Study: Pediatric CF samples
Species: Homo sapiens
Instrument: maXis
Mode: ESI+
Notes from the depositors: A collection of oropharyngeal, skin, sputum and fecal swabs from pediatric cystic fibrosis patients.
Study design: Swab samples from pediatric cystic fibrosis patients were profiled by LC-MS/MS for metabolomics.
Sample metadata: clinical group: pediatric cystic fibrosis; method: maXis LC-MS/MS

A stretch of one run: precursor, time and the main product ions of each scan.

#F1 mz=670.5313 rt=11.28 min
107.077(568)|111.073(733)|149.092(568)|151.111(876)|307.259(1996)|323.256(3815)|324.267(660)|343.218(958)|359.214(830)|365.133(803)|366.136(560)|383.215(954)|385.204(645)|387.214(672)|387.247(834)|401.229(1405)|416.280(610)|599.451(838)|600.466(1463)|667.539(919)|668.499(1316)|670.528(9999)

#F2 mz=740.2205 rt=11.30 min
115.071(2734)|117.087(5546)|157.119(2685)|159.136(1462)|175.131(9999)|186.120(3564)|233.172(9843)|244.165(2176)|273.187(1573)|291.214(2551)|331.227(1509)|371.241(1549)|389.256(3115)|409.265(2228)|438.286(1535)|447.294(3515)|505.329(2739)|506.345(1694)|563.379(3603)|621.421(2438)|679.462(3237)|737.501(3210)

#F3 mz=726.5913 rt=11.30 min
151.112(456)|173.092(319)|217.119(367)|221.142(298)|227.194(397)|262.251(1070)|283.255(377)|283.276(497)|284.266(395)|309.285(354)|337.094(362)|380.246(306)|383.363(316)|385.233(321)|389.225(420)|405.260(443)|417.210(329)|666.532(295)|667.521(313)|723.576(2301)|724.574(1276)|726.592(9999)

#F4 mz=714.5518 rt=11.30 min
158.962(553)|165.107(512)|167.060(526)|228.196(768)|239.145(593)|284.275(638)|307.262(1491)|323.258(2946)|324.265(1038)|336.238(508)|359.217(526)|367.351(656)|375.246(629)|401.225(1244)|421.336(687)|429.262(826)|431.280(1334)|432.308(566)|711.505(629)|711.577(979)|712.547(1069)|714.559(9999)

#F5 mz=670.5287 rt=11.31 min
99.041(1990)|159.113(1196)|167.100(1011)|201.161(774)|293.175(1363)|319.188(902)|323.255(4102)|325.197(794)|343.223(1343)|344.217(774)|357.208(781)|365.126(1273)|383.217(2687)|387.246(1689)|388.252(787)|389.229(813)|401.227(2073)|599.473(1190)|667.492(1177)|667.539(1901)|668.499(2298)|670.534(9999)

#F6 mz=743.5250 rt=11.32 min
99.077(2795)|117.087(7284)|157.119(6176)|175.130(9589)|186.121(5903)|215.140(4809)|233.172(9169)|244.164(4973)|273.183(4753)|291.217(3449)|309.277(9999)|389.250(3713)|409.266(3598)|438.289(4653)|447.293(5224)|496.329(3139)|505.331(3711)|563.377(4592)|621.420(3357)|679.457(5600)|737.506(4296)|738.508(3244)

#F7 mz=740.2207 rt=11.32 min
115.071(2710)|117.087(6386)|157.120(4641)|166.124(2043)|175.130(9999)|186.120(4201)|206.135(2256)|215.143(2414)|233.172(9486)|273.187(2617)|291.214(4257)|389.252(2722)|409.263(2086)|438.290(2707)|447.294(5673)|467.309(2385)|505.333(3803)|563.377(4194)|621.422(2229)|679.460(3525)|737.504(4521)|737.594(2082)

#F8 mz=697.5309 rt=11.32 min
139.072(655)|145.099(660)|161.094(534)|209.118(962)|227.199(776)|233.110(645)|247.086(514)|280.257(630)|293.694(640)|309.280(1285)|317.170(801)|361.238(559)|377.230(2132)|410.290(519)|412.377(620)|413.262(605)|417.233(902)|443.344(1199)|678.595(1305)|694.525(600)|695.564(1421)|697.522(9999)

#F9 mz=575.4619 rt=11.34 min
90.975(885)|97.095(785)|125.078(808)|161.092(846)|227.196(8261)|228.202(1201)|245.223(1108)|255.231(1170)|261.107(2724)|261.143(2810)|275.163(1925)|289.181(1240)|291.184(1016)|319.222(5283)|321.239(1632)|337.102(5141)|338.101(1124)|365.133(4104)|443.344(916)|459.922(1093)|573.438(4680)|575.460(9999)

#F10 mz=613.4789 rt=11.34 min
96.086(959)|111.076(1260)|121.063(959)|159.118(1024)|227.141(1006)|233.020(949)|246.201(1006)|300.156(996)|309.277(2651)|310.284(2256)|317.169(1081)|327.191(1466)|327.224(1832)|328.231(1015)|329.209(9999)|330.204(2462)|330.234(1222)|331.220(1147)|333.203(1231)|610.494(1344)|611.476(4924)|613.471(6127)

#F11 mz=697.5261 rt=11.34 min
137.091(1003)|149.099(1094)|151.111(682)|165.092(655)|209.117(792)|221.151(1067)|233.076(856)|233.112(887)|295.153(740)|296.157(708)|309.276(1806)|359.222(808)|373.248(682)|411.289(1025)|413.265(702)|417.226(1136)|443.347(1310)|694.568(740)|695.464(750)|695.534(1416)|695.574(1875)|697.525(9999)

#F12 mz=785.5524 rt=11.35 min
124.086(2865)|133.084(2939)|176.124(2865)|198.993(2688)|201.117(2789)|220.174(2939)|309.195(2865)|366.144(2966)|411.363(2815)|437.333(2815)|445.232(3518)|501.281(7112)|527.324(2765)|621.952(2715)|629.463(5578)|745.498(2739)|781.573(5405)|781.615(4775)|782.578(3769)|783.517(4096)|783.565(8168)|783.614(9999)

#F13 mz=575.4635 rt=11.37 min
179.171(439)|211.203(453)|227.198(9560)|227.239(570)|228.203(1230)|255.225(669)|261.106(1326)|261.143(1321)|275.162(565)|311.301(588)|317.207(412)|319.222(4523)|320.222(706)|321.245(407)|337.102(1551)|365.135(1977)|366.133(430)|385.140(475)|573.324(430)|573.404(1153)|573.448(1819)|575.460(9999)

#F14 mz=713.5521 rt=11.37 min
121.095(361)|124.089(321)|211.169(347)|227.198(654)|228.201(1162)|249.111(347)|323.255(1006)|337.102(352)|367.348(330)|401.222(776)|405.225(358)|417.226(324)|428.278(423)|495.323(327)|643.471(724)|644.463(509)|647.499(378)|709.578(560)|710.502(409)|710.577(648)|711.532(1108)|713.555(9999)

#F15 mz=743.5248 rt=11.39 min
99.077(2900)|115.072(2484)|117.087(6391)|157.119(2702)|175.130(8193)|186.121(3427)|215.143(4697)|233.173(8300)|244.164(2585)|273.188(3083)|291.214(2541)|309.275(9999)|389.251(2396)|447.290(4563)|467.304(2912)|496.326(2278)|505.334(3613)|563.375(4206)|621.417(3281)|679.459(3440)|737.503(3808)|743.533(2127)

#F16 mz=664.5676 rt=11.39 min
173.129(204)|203.140(203)|227.198(9999)|228.203(1540)|229.205(205)|271.216(204)|283.269(200)|661.460(355)|661.531(215)|662.463(265)

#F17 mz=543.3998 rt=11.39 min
85.059(881)|109.060(673)|124.121(806)|125.080(739)|164.921(607)|223.146(692)|227.173(597)|233.118(815)|235.128(3498)|259.129(9999)|259.196(749)|260.132(1583)|261.143(3127)|263.067(607)|309.138(1128)|323.333(692)|326.204(682)|337.104(3232)|343.222(597)|481.424(1023)|485.392(616)|543.400(9818)

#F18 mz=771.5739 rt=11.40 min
130.157(778)|133.082(1196)|151.107(948)|199.146(998)|215.138(976)|284.271(807)|292.191(835)|337.104(1139)|425.340(828)|485.248(934)|485.289(1804)|487.303(4289)|488.303(1904)|501.385(828)|744.872(771)|767.591(1783)|767.641(1061)|768.555(1238)|768.637(976)|769.552(3276)|769.616(7197)|771.579(9999)

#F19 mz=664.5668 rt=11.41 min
183.173(234)|227.198(9999)|228.202(1711)|325.194(212)|365.135(262)|383.216(369)|661.487(366)|662.535(209)

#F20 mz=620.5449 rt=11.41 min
195.096(297)|211.089(345)|227.198(9999)|228.203(1398)|307.187(685)|319.181(394)|617.475(226)|618.463(529)

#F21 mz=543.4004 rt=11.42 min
90.974(485)|101.057(693)|134.103(804)|134.996(804)|159.114(790)|165.085(714)|168.110(839)|245.154(624)|247.199(624)|257.149(693)|259.128(9999)|260.132(825)|261.150(1095)|289.176(499)|296.162(555)|337.105(1110)|350.304(471)|364.030(673)|377.211(583)|379.298(492)|541.339(555)|543.399(5375)

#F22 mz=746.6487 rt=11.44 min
177.111(410)|233.171(574)|309.276(9999)|310.281(2015)|337.106(367)|380.244(484)|380.741(409)|389.249(424)|409.268(845)|438.289(675)|467.309(735)|496.327(483)|505.327(533)|525.847(524)|577.477(423)|679.455(550)|680.454(440)|737.509(548)|743.538(710)|744.555(366)|744.841(2695)|746.659(666)

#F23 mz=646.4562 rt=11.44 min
175.130(2810)|176.130(3147)|227.199(6269)|233.171(3352)|245.223(1844)|255.228(6171)|291.213(2464)|337.103(9999)|387.236(2553)|389.249(9062)|390.245(2013)|409.265(3706)|429.284(2207)|445.277(1968)|447.289(5034)|448.290(1844)|497.380(2287)|503.310(1835)|563.376(2446)|621.414(3794)|643.470(4362)|644.464(2988)

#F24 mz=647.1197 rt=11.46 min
117.086(1124)|157.117(861)|175.132(1153)|186.122(787)|215.160(459)|233.170(489)|255.226(1010)|273.185(435)|291.219(643)|331.208(617)|337.103(9999)|380.749(428)|389.250(918)|409.260(545)|447.290(1108)|487.327(421)|505.335(1405)|563.377(1185)|621.421(950)|643.490(416)|645.457(526)|645.501(1063)

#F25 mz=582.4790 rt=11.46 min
89.053(461)|97.097(836)|119.079(617)|139.104(402)|147.111(488)|149.125(410)|183.100(789)|267.152(1050)|269.228(691)|282.275(465)|298.333(414)|299.160(2972)|300.165(695)|301.162(910)|307.267(668)|323.255(637)|327.221(410)|517.363(449)|524.413(418)|579.480(558)|580.481(441)|582.479(9999)

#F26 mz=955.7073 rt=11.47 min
115.071(3254)|117.087(5058)|157.119(5771)|159.139(2378)|175.132(3791)|206.142(2353)|233.170(6069)|273.179(2790)|279.718(2390)|291.215(5444)|302.701(2466)|329.249(2353)|425.309(2590)|447.294(2666)|505.332(2353)|563.375(2629)|737.494(2253)|951.730(2741)|952.674(3403)|953.678(3803)|953.765(2629)|955.705(9999)

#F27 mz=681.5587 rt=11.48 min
139.071(331)|151.108(339)|153.087(457)|167.102(272)|195.098(308)|205.118(231)|261.145(234)|267.158(372)|279.155(762)|297.167(844)|337.102(4360)|338.107(944)|339.106(277)|343.224(357)|361.236(870)|362.235(259)|365.134(9999)|366.138(2356)|367.140(306)|401.229(1542)|679.545(639)|681.562(5170)

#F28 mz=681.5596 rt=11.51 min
153.086(275)|209.111(208)|223.128(251)|227.198(258)|279.154(345)|284.264(278)|297.169(492)|298.173(319)|337.102(3972)|338.105(1059)|344.229(261)|361.237(459)|365.133(9999)|366.138(2336)|367.138(316)|379.247(277)|401.228(1074)|679.549(460)|681.561(3884)

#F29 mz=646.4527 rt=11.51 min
117.087(6718)|157.118(3855)|175.130(6332)|233.171(8305)|291.212(3054)|331.209(2739)|337.101(6430)|359.216(2881)|371.236(2074)|389.249(6313)|390.252(2473)|409.267(3327)|438.283(2522)|447.287(9999)|448.290(2732)|467.806(2893)|505.332(3972)|563.378(6249)|621.420(6557)|622.424(2214)|643.484(5947)|644.480(6410)

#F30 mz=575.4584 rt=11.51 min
149.129(228)|227.198(9999)|228.201(1512)|229.199(284)|233.076(280)|289.180(211)|291.193(806)|292.193(286)|319.223(1367)|321.236(553)|337.104(701)|338.102(222)|365.135(485)|463.303(619)|464.305(277)|573.436(462)|575.463(3618)

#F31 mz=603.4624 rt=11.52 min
111.083(346)|159.113(386)|199.106(331)|218.195(327)|227.195(684)|231.123(353)|255.227(1549)|256.236(570)|281.248(603)|291.200(346)|302.181(375)|305.210(324)|317.171(949)|319.187(9999)|320.190(3432)|347.219(706)|365.139(1114)|543.376(324)|600.462(464)|601.474(2822)|601.528(416)|603.457(4838)

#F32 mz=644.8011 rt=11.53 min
115.071(2655)|117.087(4556)|157.120(4455)|175.128(9929)|215.140(4921)|233.174(8332)|291.214(4723)|342.218(2638)|359.219(3546)|389.249(9999)|390.248(2548)|429.282(2255)|438.288(2076)|445.274(3254)|447.294(9333)|448.286(2130)|496.320(3297)|505.332(6561)|506.345(1988)|563.375(7227)|621.421(6107)|622.419(3262)

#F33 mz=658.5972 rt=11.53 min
123.111(270)|149.058(203)|265.259(246)|281.261(234)|309.277(9999)|309.324(285)|310.281(1263)|311.283(411)|319.187(227)|345.232(271)|347.213(280)|375.244(390)|403.239(411)|655.509(307)|656.448(203)

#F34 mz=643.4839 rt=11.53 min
115.070(2573)|117.087(5102)|175.130(5898)|195.144(2457)|233.174(6708)|244.162(2440)|291.216(2768)|329.246(2405)|331.213(3557)|359.214(3567)|389.248(3425)|445.271(2386)|447.291(8422)|467.303(2671)|505.336(5615)|563.373(4870)|564.387(2512)|621.420(4304)|640.542(2361)|641.471(4738)|641.555(6547)|643.479(9999)

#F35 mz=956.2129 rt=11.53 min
115.069(3069)|117.089(4776)|157.120(7763)|159.132(3241)|175.130(9999)|186.123(3100)|215.143(3861)|233.174(7083)|235.157(2602)|244.162(3406)|291.212(3394)|302.204(3779)|447.296(2348)|483.343(2459)|563.390(3233)|616.464(2398)|621.413(3618)|732.544(2764)|795.542(2855)|953.700(2936)|954.703(2907)|956.216(6930)

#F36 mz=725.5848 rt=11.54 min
83.080(878)|126.096(646)|135.076(682)|210.161(1030)|227.200(2065)|239.099(646)|239.146(945)|256.234(658)|262.249(1627)|283.258(792)|284.264(652)|285.262(810)|343.219(878)|361.229(1121)|383.224(798)|411.288(835)|411.364(999)|413.303(945)|417.210(664)|722.574(1438)|723.573(3132)|725.582(9999)

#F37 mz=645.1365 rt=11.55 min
117.087(9999)|157.118(3615)|175.131(9154)|186.122(5039)|204.147(1922)|233.172(4489)|244.164(1888)|273.186(2744)|291.216(3127)|313.196(1811)|331.215(2566)|380.747(1689)|389.251(4145)|409.264(2106)|438.288(1983)|447.291(9843)|448.297(3366)|505.334(5893)|561.362(2350)|563.375(3960)|621.417(5737)|643.490(7626)

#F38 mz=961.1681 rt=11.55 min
117.087(4148)|157.121(1776)|175.131(4409)|186.122(1387)|215.143(1664)|233.173(2020)|235.164(1312)|244.162(3476)|273.184(1626)|331.224(1504)|505.339(1697)|621.412(1579)|679.459(1669)|737.513(1443)|738.513(1794)|795.546(1532)|796.544(1213)|957.205(1452)|958.188(5834)|958.682(9828)|959.190(4638)|961.168(9999)

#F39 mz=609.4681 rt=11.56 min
90.970(316)|135.038(443)|155.101(293)|161.131(335)|166.042(401)|173.094(432)|175.152(324)|187.093(285)|192.141(285)|228.150(328)|229.139(378)|261.181(540)|262.197(297)|265.139(293)|296.152(324)|327.194(586)|337.108(713)|423.350(301)|606.448(574)|606.495(463)|607.472(632)|609.467(9999)

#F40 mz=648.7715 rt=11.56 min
117.085(273)|186.121(206)|233.173(229)|337.104(9999)|338.105(1128)|380.242(221)|389.248(335)|409.269(338)|447.292(476)|467.310(216)|505.337(408)|621.422(351)|646.511(221)|648.781(554)

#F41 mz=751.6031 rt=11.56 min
104.988(986)|123.112(1011)|159.141(1200)|161.130(1448)|175.075(1088)|179.101(959)|197.125(1003)|227.197(994)|233.173(1045)|247.234(1037)|263.158(1028)|269.249(1808)|310.283(3847)|349.265(1045)|418.249(1165)|427.283(942)|469.287(1431)|525.322(994)|568.377(1577)|748.551(1688)|749.572(1611)|751.600(9999)

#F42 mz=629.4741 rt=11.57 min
109.096(231)|195.121(207)|283.261(9999)|284.264(1214)|307.256(379)|315.156(1070)|317.170(6855)|318.173(1660)|319.182(406)|323.253(540)|337.100(297)|346.198(214)|347.212(231)|625.506(325)|626.504(2073)|627.465(851)|627.505(818)|629.475(1648)

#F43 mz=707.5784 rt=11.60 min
227.199(1114)|228.199(296)|309.277(434)|310.279(1116)|313.280(262)|365.134(9999)|366.138(1944)|367.143(433)|704.520(230)|705.544(292)|705.628(205)|707.574(6323)

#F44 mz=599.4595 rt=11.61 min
138.096(563)|139.119(696)|164.150(702)|190.787(600)|197.115(600)|217.080(709)|226.942(630)|253.135(636)|261.186(630)|262.221(575)|275.124(775)|298.232(569)|301.203(551)|302.211(781)|341.205(1654)|343.221(9999)|344.221(2278)|485.346(1127)|566.451(787)|597.444(1042)|597.508(1054)|599.459(5229)

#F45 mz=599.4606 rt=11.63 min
148.112(807)|149.127(1096)|151.119(1012)|183.181(792)|189.163(761)|234.227(1218)|301.209(1811)|309.279(1857)|317.174(959)|319.226(1355)|321.241(1111)|337.098(1103)|338.106(951)|341.213(2883)|343.180(1050)|343.223(9999)|344.220(1774)|365.136(1857)|596.536(822)|597.449(2214)|597.509(1385)|599.458(6562)

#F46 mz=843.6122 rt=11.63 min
248.163(760)|261.217(765)|337.101(1877)|468.296(957)|528.406(848)|583.379(983)|583.904(1562)|612.417(776)|662.605(1722)|663.610(1340)|664.623(1625)|680.608(802)|682.628(1583)|728.497(750)|737.505(1200)|738.513(1055)|777.572(750)|840.246(952)|841.583(1863)|841.672(1252)|841.916(1877)|843.613(9999)

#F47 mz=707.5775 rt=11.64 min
163.071(246)|217.194(244)|227.198(490)|309.278(322)|310.277(723)|337.102(280)|345.237(219)|365.089(222)|365.134(9999)|366.139(2157)|367.147(506)|367.220(258)|704.518(445)|705.557(248)|707.580(7377)

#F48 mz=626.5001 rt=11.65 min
125.056(379)|149.093(610)|151.111(583)|153.086(453)|165.089(677)|167.105(1065)|183.099(3300)|195.100(2045)|196.102(480)|209.114(647)|213.106(886)|259.161(497)|277.177(1004)|278.180(706)|283.170(1021)|295.186(1169)|315.158(576)|317.170(9999)|318.176(1204)|345.203(1120)|623.527(554)|626.505(3606)

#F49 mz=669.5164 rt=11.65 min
147.114(1101)|151.111(1333)|167.103(1813)|295.225(1056)|311.293(1595)|333.236(1213)|343.224(4494)|344.220(1116)|361.197(1221)|365.136(2352)|383.212(2883)|385.235(8485)|386.233(2673)|387.259(2104)|599.465(3647)|599.521(1243)|600.468(2517)|666.560(1011)|666.792(876)|667.491(936)|667.548(1932)|669.511(9999)

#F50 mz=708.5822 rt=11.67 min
97.096(218)|227.201(202)|269.247(400)|285.183(259)|337.095(210)|365.134(9999)|366.136(2439)|367.145(410)|368.140(214)|395.253(269)|399.208(264)|409.265(366)|429.257(218)|435.335(227)|706.508(312)|706.543(369)|708.582(4492)

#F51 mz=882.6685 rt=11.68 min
119.051(2556)|133.083(6103)|147.042(1534)|163.076(3469)|165.055(1481)|177.116(2187)|191.070(1373)|207.101(3562)|208.108(1382)|226.955(1681)|251.129(3545)|293.177(1803)|470.291(1512)|513.303(1597)|601.359(1597)|879.682(2778)|879.937(1949)|880.439(2417)|880.650(1765)|880.678(2080)|880.939(1835)|882.671(9999)

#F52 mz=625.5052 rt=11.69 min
125.088(399)|135.076(481)|149.091(496)|165.087(969)|167.103(565)|183.100(1925)|195.099(1658)|209.115(702)|213.110(898)|228.202(560)|229.198(420)|235.171(507)|277.186(1059)|283.162(1478)|295.190(1141)|315.159(525)|317.173(2927)|337.097(385)|339.191(618)|345.202(906)|623.516(723)|625.500(9999)

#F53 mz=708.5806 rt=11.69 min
151.106(325)|158.958(234)|235.198(209)|267.163(212)|282.273(211)|361.234(229)|365.134(9999)|366.136(2186)|367.140(221)|373.232(222)|409.778(216)|706.506(264)|708.585(3811)

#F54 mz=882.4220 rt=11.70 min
89.055(3110)|119.046(2351)|133.082(9486)|147.044(5444)|163.076(6943)|177.113(9545)|189.092(5567)|207.102(9999)|221.134(2899)|251.127(7423)|269.178(2456)|295.157(5778)|357.185(2668)|425.255(2492)|515.295(3728)|557.325(2386)|878.670(2845)|879.668(8766)|879.758(3374)|879.944(4967)|880.620(4081)|880.710(6696)

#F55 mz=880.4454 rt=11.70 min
115.077(1869)|119.051(2627)|123.077(2235)|133.081(8031)|145.066(1680)|147.044(2424)|163.076(6616)|177.112(4128)|189.100(1692)|207.101(9999)|215.820(2146)|221.139(2398)|226.946(1982)|251.129(5126)|309.191(1932)|381.225(3257)|469.284(2842)|513.293(1704)|877.596(1970)|877.705(5366)|878.684(1805)|880.447(3269)

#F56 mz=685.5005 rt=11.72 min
111.077(453)|139.073(376)|217.123(243)|227.201(254)|339.315(224)|341.212(206)|361.234(339)|362.240(234)|365.139(211)|371.254(269)|374.246(213)|399.210(235)|399.274(247)|401.230(9999)|402.226(1710)|403.244(1209)|404.246(304)|619.459(326)|681.571(450)|682.563(2619)|683.556(1694)|685.505(6288)

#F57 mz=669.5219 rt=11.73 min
137.090(1258)|151.108(1805)|193.098(1204)|195.100(1302)|213.160(1204)|243.157(1367)|249.135(1127)|281.097(1170)|307.265(1345)|317.171(1280)|325.201(2963)|365.139(2877)|384.230(1761)|385.237(9999)|386.238(1991)|387.219(1313)|665.552(1225)|666.557(2155)|667.120(1957)|667.529(4911)|667.578(1159)|667.789(1794)

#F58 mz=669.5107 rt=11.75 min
100.110(612)|133.095(990)|158.963(1028)|207.134(595)|259.196(665)|283.270(595)|301.180(574)|325.188(584)|365.138(925)|369.254(806)|383.219(622)|384.222(568)|385.237(8832)|386.238(2046)|387.249(1672)|389.232(1163)|442.309(568)|599.476(568)|666.562(1352)|667.469(1147)|667.542(1532)|669.501(9999)

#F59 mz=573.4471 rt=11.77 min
87.977(600)|122.102(584)|123.078(622)|123.113(774)|151.149(556)|227.159(665)|227.197(9999)|227.235(502)|228.207(1648)|233.111(6913)|234.116(862)|263.152(737)|289.172(726)|291.191(7309)|292.192(1047)|311.296(605)|319.221(802)|337.100(2428)|338.101(949)|365.128(1184)|551.366(485)|573.449(2846)

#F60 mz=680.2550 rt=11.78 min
151.109(232)|227.194(206)|243.099(208)|255.229(260)|283.261(1124)|337.102(4731)|338.109(933)|361.233(224)|365.134(9999)|366.137(2464)|367.143(357)|399.212(327)

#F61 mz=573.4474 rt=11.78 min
95.078(447)|107.068(390)|152.116(505)|158.958(710)|227.197(9999)|228.193(370)|233.112(4174)|234.115(683)|261.107(926)|263.167(386)|283.264(386)|287.159(444)|291.191(6415)|292.189(1485)|311.289(590)|319.220(776)|337.102(803)|338.098(575)|339.221(413)|365.131(984)|485.351(390)|573.445(3423)

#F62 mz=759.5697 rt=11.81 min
117.086(4499)|157.119(5185)|175.129(9999)|215.158(2110)|233.175(2688)|234.174(2110)|273.184(1864)|291.209(2297)|309.277(1669)|389.249(2058)|395.363(2073)|409.270(2096)|445.227(3166)|447.291(4362)|467.304(2634)|505.331(3257)|563.378(2469)|616.473(2695)|679.462(2282)|692.571(1924)|756.566(2895)|757.570(4536)

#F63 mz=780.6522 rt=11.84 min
99.039(689)|131.068(799)|134.102(744)|221.135(1012)|226.946(652)|233.153(683)|239.144(634)|255.229(9999)|256.230(2396)|283.263(1451)|297.278(2097)|336.223(646)|361.172(640)|467.365(793)|498.328(884)|643.464(1103)|776.603(707)|777.574(1567)|777.637(1164)|778.578(1085)|778.640(817)|780.652(2335)
